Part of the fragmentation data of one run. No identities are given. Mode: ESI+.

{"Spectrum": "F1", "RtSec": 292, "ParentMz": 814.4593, "data": [[201.1241, 100.0], [445.2454, 56.7], [346.1771, 50.9], [624.3724, 32.6], [199.1083, 22.3], [539.3188, 15.8], [446.2484, 14.8], [397.2453, 13.6], [347.1807, 10.9], [318.1816, 10.9], [625.3749, 10.7], [202.1280, 10.6], [360.1926, 7.8], [468.2828, 7.3]]}

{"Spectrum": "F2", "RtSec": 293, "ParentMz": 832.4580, "data": [[201.1241, 100.0], [445.2453, 68.6], [582.2900, 64.6], [346.1771, 62.2], [199.1084, 26.7], [583.2942, 22.7], [446.2484, 17.1], [318.1819, 14.3], [347.1812, 13.2], [638.3879, 12.6], [360.1927, 10.4], [202.1282, 9.6], [397.2455, 9.3], [120.0823, 7.0]]}

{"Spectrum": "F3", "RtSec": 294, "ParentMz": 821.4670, "data": [[201.1245, 100.0], [445.2454, 57.6], [346.1770, 50.8], [638.3874, 30.3], [199.1086, 21.6], [446.2486, 16.1], [539.3207, 14.9], [397.2461, 13.1], [639.3919, 11.5], [318.1821, 11.0], [202.1288, 9.3], [347.1794, 9.1], [360.1920, 7.4], [756.4304, 5.9]]}

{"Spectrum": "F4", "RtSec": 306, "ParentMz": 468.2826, "data": [[183.1508, 100.0], [286.1782, 83.7], [155.1183, 40.5], [211.1456, 31.9], [84.0822, 25.3], [287.1817, 25.0], [183.1134, 14.2], [184.1522, 9.6], [223.0963, 7.4], [294.1798, 5.9], [95.0865, 5.5], [175.1116, 5.5], [212.1491, 5.3], [121.0998, 5.1]]}

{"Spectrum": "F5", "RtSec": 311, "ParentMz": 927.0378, "data": [[229.1561, 100.0], [445.2455, 77.1], [346.1774, 64.1], [638.3879, 41.7], [360.1921, 27.2], [446.2488, 22.7], [199.1088, 19.5], [542.2965, 18.3], [397.2454, 16.9], [539.3178, 14.8], [347.1811, 13.9], [841.4835, 13.9], [318.1826, 12.8], [639.3894, 12.3]]}

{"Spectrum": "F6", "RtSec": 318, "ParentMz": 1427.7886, "data": [[445.2456, 100.0], [841.4823, 38.1], [346.1779, 34.5], [1068.6058, 30.8], [397.2452, 25.6], [446.2488, 24.8], [756.4300, 21.4], [624.3709, 18.6], [912.5203, 18.4], [842.4859, 18.3], [1069.6113, 16.7], [983.5565, 15.1], [757.4307, 10.8], [539.3188, 10.6]]}

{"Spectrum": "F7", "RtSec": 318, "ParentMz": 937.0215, "data": [[277.1559, 100.0], [445.2460, 57.1], [346.1778, 51.3], [431.2304, 37.4], [243.1716, 33.6], [624.3721, 33.1], [360.1932, 25.3], [332.1625, 20.3], [397.2468, 19.7], [278.1588, 15.8], [446.2494, 15.0], [542.2985, 14.4], [199.1087, 13.9], [347.1802, 13.4]]}

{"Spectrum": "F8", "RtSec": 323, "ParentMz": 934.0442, "data": [[445.2459, 100.0], [263.1402, 64.6], [346.1774, 63.6], [638.3875, 45.2], [243.1717, 36.8], [344.1978, 30.1], [526.3029, 26.4], [446.2491, 24.7], [277.1561, 20.9], [199.1086, 20.2], [539.3198, 17.0], [360.1929, 16.9], [841.4831, 15.9], [397.2470, 15.8]]}

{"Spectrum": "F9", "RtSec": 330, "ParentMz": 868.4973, "data": [[445.2466, 100.0], [346.1773, 96.2], [199.1087, 50.1], [294.1826, 32.3], [638.3878, 32.0], [318.1825, 28.4], [446.2485, 25.1], [347.1793, 19.9], [471.2614, 19.8], [653.3664, 18.7], [539.3191, 17.8], [397.2462, 17.5], [120.0812, 13.3], [360.1922, 13.2]]}

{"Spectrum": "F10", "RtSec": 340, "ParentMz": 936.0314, "data": [[445.2462, 100.0], [277.1553, 94.9], [346.1767, 77.1], [622.3919, 28.7], [199.1089, 22.7], [360.1916, 22.3], [523.3229, 21.4], [608.3795, 19.9], [446.2497, 17.1], [263.1383, 16.6], [318.1829, 15.4], [120.0817, 14.5], [381.2518, 14.1], [347.1798, 13.5]]}

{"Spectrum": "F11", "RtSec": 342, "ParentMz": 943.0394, "data": [[277.1559, 100.0], [445.2462, 63.9], [346.1776, 46.0], [622.3924, 28.3], [360.1936, 19.4], [446.2488, 17.1], [278.1595, 15.3], [199.1083, 15.3], [542.2986, 14.0], [459.2609, 10.8], [623.3966, 10.5], [347.1800, 9.4], [318.1827, 9.0], [395.2672, 8.3]]}

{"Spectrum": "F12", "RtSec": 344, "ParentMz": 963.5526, "data": [[445.2455, 100.0], [344.1982, 85.7], [526.3042, 68.3], [346.1774, 59.6], [334.1781, 57.4], [622.3929, 43.1], [446.2494, 27.6], [381.2513, 26.3], [527.3083, 22.4], [199.1088, 19.2], [345.2012, 18.9], [441.2505, 18.8], [825.4888, 17.9], [859.4706, 16.8]]}

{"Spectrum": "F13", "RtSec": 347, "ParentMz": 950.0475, "data": [[277.1562, 100.0], [445.2458, 61.9], [346.1774, 43.0], [636.4082, 28.3], [360.1928, 21.1], [278.1595, 16.9], [446.2495, 15.0], [459.2612, 12.8], [199.1082, 12.5], [542.2983, 11.0], [637.4112, 10.6], [395.2670, 10.3], [347.1799, 9.0], [839.5028, 7.8]]}

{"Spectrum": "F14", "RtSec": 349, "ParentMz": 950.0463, "data": [[277.1559, 100.0], [445.2457, 67.9], [346.1783, 43.4], [360.1938, 24.3], [638.3872, 19.2], [278.1587, 18.3], [446.2463, 15.8], [459.2633, 14.0], [199.1093, 13.7], [538.2647, 12.8], [439.2931, 11.7], [542.2969, 11.7], [318.1828, 10.0], [841.4883, 8.8]]}

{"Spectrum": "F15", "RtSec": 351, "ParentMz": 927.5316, "data": [[476.2976, 100.0], [445.2427, 45.6], [474.2823, 39.7], [477.3059, 36.4], [277.1546, 35.0], [346.1765, 19.5], [123.0426, 18.3], [475.2173, 16.4], [471.2119, 15.1], [608.3727, 13.2], [473.2433, 12.8], [414.2665, 11.7], [925.4716, 11.6], [523.3323, 11.2]]}

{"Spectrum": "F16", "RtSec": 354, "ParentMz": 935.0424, "data": [[277.1559, 100.0], [445.2447, 83.0], [346.1778, 56.2], [344.1988, 51.0], [622.3928, 43.8], [526.3019, 35.7], [446.2491, 24.7], [199.1095, 19.6], [523.3248, 19.3], [381.2502, 18.2], [623.3950, 17.8], [278.1569, 17.4], [318.1809, 13.2], [825.4850, 12.9]]}

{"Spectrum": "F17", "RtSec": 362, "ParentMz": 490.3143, "data": [[209.0791, 100.0], [123.0425, 59.2], [137.0585, 46.4], [197.0798, 42.1], [488.2996, 37.3], [490.3160, 36.6], [267.1232, 28.8], [487.3621, 21.0], [123.0805, 19.9], [283.1201, 18.8], [255.1226, 17.9], [163.1148, 16.8], [179.1059, 15.6], [211.0945, 15.4]]}

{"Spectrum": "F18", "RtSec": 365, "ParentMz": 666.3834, "data": [[407.2413, 100.0], [408.2469, 23.8], [295.1537, 20.8], [309.1678, 11.3], [266.1492, 11.0], [423.2383, 10.9], [421.2581, 8.5], [151.0735, 7.6], [280.1638, 7.5], [123.0415, 6.9], [152.0809, 6.4], [567.3175, 5.6], [181.0851, 5.6], [296.1586, 5.4]]}

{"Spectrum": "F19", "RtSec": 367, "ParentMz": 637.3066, "data": [[581.2463, 100.0], [393.0882, 48.5], [337.0248, 46.3], [525.1810, 37.0], [582.2469, 25.8], [637.3035, 25.8], [123.0417, 19.7], [137.0594, 16.5], [323.1501, 14.9], [526.1833, 12.1], [421.2552, 12.0], [306.2835, 11.3], [394.0940, 10.1], [338.0276, 9.1]]}

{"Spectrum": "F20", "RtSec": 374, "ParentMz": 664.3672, "data": [[307.1522, 100.0], [293.1364, 85.9], [407.2415, 78.6], [309.1691, 44.0], [421.2216, 36.0], [449.2653, 30.2], [151.0742, 29.2], [266.1490, 26.8], [375.1931, 20.2], [423.2366, 19.1], [308.1558, 18.5], [565.2991, 16.9], [408.2432, 15.8], [123.0427, 15.2]]}

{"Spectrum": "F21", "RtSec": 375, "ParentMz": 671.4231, "data": [[671.4246, 100.0], [407.2426, 38.1], [360.2153, 37.0], [361.2186, 9.7], [408.2438, 7.9], [123.0420, 4.4], [615.3616, 3.5], [341.1598, 2.2], [181.0833, 2.1], [209.0812, 2.1], [669.4050, 1.9], [376.1929, 1.9], [195.0998, 1.9], [450.2682, 1.7]]}

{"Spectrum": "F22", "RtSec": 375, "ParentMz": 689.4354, "data": [[689.4307, 100.0], [209.0789, 34.4], [123.0417, 30.7], [255.1209, 27.7], [181.0840, 27.5], [137.0580, 22.7], [195.1010, 19.8], [341.1574, 19.8], [687.3892, 18.6], [197.0810, 17.9], [329.1631, 16.9], [237.1103, 14.9], [629.4097, 14.4], [628.3817, 14.0]]}

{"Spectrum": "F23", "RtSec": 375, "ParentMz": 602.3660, "data": [[602.3661, 100.0], [339.1090, 27.6], [292.1548, 25.6], [542.3446, 22.7], [265.1077, 16.1], [293.1033, 15.2], [259.0957, 14.6], [274.1446, 14.2], [246.1502, 14.0], [123.0418, 11.2], [430.2211, 10.6], [321.0980, 9.9], [331.1547, 9.2], [228.1386, 9.0]]}

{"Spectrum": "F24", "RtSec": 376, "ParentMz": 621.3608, "data": [[621.3621, 100.0], [521.3096, 6.5], [519.2933, 3.7], [565.3008, 2.3], [540.0052, 2.0], [522.3125, 1.9], [520.2971, 1.1], [558.0192, 0.9], [123.0427, 0.9], [566.3005, 0.8], [477.9885, 0.8], [619.4436, 0.6], [393.9737, 0.6], [618.3573, 0.5]]}

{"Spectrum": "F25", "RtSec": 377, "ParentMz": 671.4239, "data": [[671.4249, 100.0], [407.2419, 93.7], [360.2160, 90.5], [408.2459, 18.5], [361.2198, 18.3], [450.2708, 4.6], [123.0424, 3.8], [409.2478, 3.6], [362.2217, 3.4], [151.0735, 3.2], [443.2079, 2.9]]}

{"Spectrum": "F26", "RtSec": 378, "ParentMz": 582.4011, "data": [[232.1340, 100.0], [230.1186, 85.4], [276.1241, 81.7], [322.1299, 53.3], [304.1190, 42.4], [294.1340, 29.9], [204.1395, 27.7], [248.1288, 26.0], [169.0502, 19.8], [202.1235, 18.2], [258.1139, 17.9], [233.1372, 16.9], [302.1034, 16.8], [231.1214, 14.8]]}

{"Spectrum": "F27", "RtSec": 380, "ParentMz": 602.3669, "data": [[602.3672, 100.0], [546.3040, 11.6], [353.1747, 4.6], [547.3080, 3.4], [279.1025, 2.6], [548.3207, 2.5], [123.0419, 2.5], [251.1080, 2.5], [237.0933, 1.9], [197.0791, 1.6], [528.2933, 1.4], [428.2410, 1.4], [209.0802, 1.3], [381.1732, 1.3]]}

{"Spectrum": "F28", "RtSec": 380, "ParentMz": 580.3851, "data": [[230.1180, 100.0], [276.1234, 42.8], [274.1085, 24.0], [231.1221, 13.2], [232.1346, 12.6], [302.1035, 11.6], [320.1134, 10.9], [521.3957, 10.9], [123.0434, 10.7], [202.1239, 10.0], [322.1292, 9.8], [376.1759, 9.6], [409.2730, 9.4], [258.1139, 9.2]]}

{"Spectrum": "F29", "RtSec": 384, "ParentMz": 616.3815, "data": [[616.3821, 100.0], [562.3354, 10.2], [560.3202, 9.4], [563.3370, 3.3], [561.3209, 2.8], [336.1442, 2.0], [246.1493, 1.7], [181.0840, 1.7], [123.0425, 1.6], [613.4475, 1.5], [329.1617, 1.4], [290.1408, 1.3], [262.0903, 1.2], [506.2662, 1.2]]}

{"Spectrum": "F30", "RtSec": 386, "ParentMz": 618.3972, "data": [[618.3973, 100.0], [616.3821, 88.6], [540.0020, 17.4], [562.3323, 10.6], [295.0964, 8.1], [123.0416, 7.8], [560.3215, 7.2], [369.1684, 6.9], [615.4612, 6.6], [558.0209, 6.2], [475.9958, 5.2], [181.0874, 4.6], [477.9900, 4.2], [329.1548, 4.1]]}

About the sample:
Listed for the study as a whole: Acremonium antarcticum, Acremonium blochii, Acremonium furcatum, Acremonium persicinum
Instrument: impact HD
Preparation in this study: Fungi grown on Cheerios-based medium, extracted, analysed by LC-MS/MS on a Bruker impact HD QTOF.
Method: LC-MS/MS, Bruker impact HD
Medium: Cheerios-based medium
Project: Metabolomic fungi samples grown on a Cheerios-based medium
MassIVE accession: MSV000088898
